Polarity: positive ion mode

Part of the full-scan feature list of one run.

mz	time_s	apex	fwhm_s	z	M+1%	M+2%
630.959	20	6.1e3	1	-	-	-
508.861	20	5.9e3	1	-	-	-
646.930	20	5.7e3	1	-	-	-
426.990	20	4.8e3	1	-	-	-
372.886	20	4.6e3	1	-	-	-
424.898	20	4.2e3	2	-	-	-
388.859	20	4.0e3	1	-	-	-
345.028	20	3.8e3	1	-	-	-
614.979	20	3.7e3	2	-	-	-
608.962	20	3.6e3	1	-	-	-
242.926	20	5.6e4	1	-	-	-
462.866	20	4.9e4	1	-	-	-
190.912	20	4.5e4	1	-	-	-
206.886	20	4.4e4	1	-	-	-
394.878	20	4.1e4	1	-	-	-
251.032	20	3.9e4	1	-	-	-
410.853	20	3.8e4	1	-	-	-
494.813	20	3.2e4	1	-	-	-
219.083	20	2.9e4	2	-	-	-
546.829	20	2.3e4	1	-	-	-
614.818	20	1.7e4	1	-	-	-
530.854	20	1.6e4	1	-	-	-
387.009	20	1.2e4	1	-	-	-
371.032	20	1.1e4	1	-	-	-
213.074	20	1.1e4	2	-	-	-
106.950	20	1.0e4	1	-	-	-
192.123	20	1.0e4	3	-	-	-
178.059	20	6.2e3	2	-	-	-
179.090	20	5.7e3	2	-	-	-
396.876	20	5.6e3	1	-	-	-
355.061	20	3.4e3	3	-	-	-
197.101	20	9.1e3	1	-	-	-
165.986	20	8.9e3	2	-	-	-
201.933	21	1.2e4	1	-	-	-
156.076	21	2.6e4	3	-	-	-
110.070	21	1.6e4	2	-	-	-
158.092	21	1.6e4	2	-	-	-
169.986	21	1.1e4	2	-	-	-
268.026	21	6.4e3	1	-	-	-
174.111	21	4.7e3	3	-	-	-
344.037	21	5.0e4	1	-	-	-
367.142	21	3.8e4	1	-	-	-
184.319	21	3.5e4	1	-	-	-
265.023	21	3.3e4	3	-	-	-
241.032	21	2.5e4	2	-	-	-
200.045	21	2.3e4	1	2	13	-
358.189	21	1.7e4	1	-	-	-
347.036	21	1.4e4	1	-	-	-
414.002	21	1.3e4	1	-	-	-
124.999	21	1.3e4	2	-	-	-
353.053	21	1.2e4	1	-	-	-
488.056	21	1.2e4	1	-	-	-
204.995	21	1.1e4	2	-	-	-
485.055	21	1.0e4	1	-	-	-
130.524	21	1.0e4	2	-	-	-
172.521	21	9.4e3	1	-	-	-
328.054	21	8.5e3	2	-	-	-
201.546	21	8.3e3	1	-	-	-
139.531	21	8.2e3	2	-	-	-
249.046	21	7.4e3	2	-	-	-
189.134	21	6.8e3	1	-	-	-
290.079	21	6.6e3	2	-	-	-
331.069	21	6.4e3	1	-	-	-
137.071	21	5.5e3	2	-	-	-
352.057	21	4.9e3	2	-	-	-
189.018	21	3.3e3	2	-	-	-
291.131	22	4.7e4	1	-	-	-
272.092	22	3.1e4	1	-	-	-
84.043	22	1.9e4	2	-	-	-
126.021	22	1.8e4	1	-	-	-
442.010	22	1.7e4	2	-	-	-
458.016	22	1.1e4	2	1	12	-
497.060	22	9.4e3	2	-	-	-
402.965	22	9.3e3	1	-	-	-
366.073	22	9.2e3	2	-	-	-
386.963	22	6.6e3	1	-	-	-
311.023	22	6.3e3	1	-	-	-
261.948	22	6.0e3	3	-	-	-
500.059	22	4.3e3	1	-	-	-
418.970	22	3.7e3	1	-	-	-
435.064	22	3.6e3	2	-	-	-
461.017	22	3.6e3	1	-	-	-
148.060	22	4.8e4	2	1	7	-
316.995	22	3.6e4	2	1	5	3
301.016	22	6.4e3	3	-	-	-
319.999	22	6.3e3	2	-	-	-
381.081	22	5.7e3	3	-	-	-
409.003	22	4.5e3	1	-	-	-
464.049	22	4.2e3	1	-	-	-
221.187	22	4.1e3	2	-	-	-
276.157	22	3.9e3	2	-	-	-
335.006	22	3.6e3	2	-	-	-
424.947	22	3.4e3	2	-	-	-
479.050	22	3.4e3	3	-	-	-
219.047	22	2.9e4	2	-	-	-
414.974	22	1.6e4	2	-	-	-
365.106	22	1.4e4	3	-	-	-
381.962	22	6.0e3	2	-	-	-
730.249	22	5.3e3	2	-	-	-
436.952	22	5.2e3	3	-	-	-
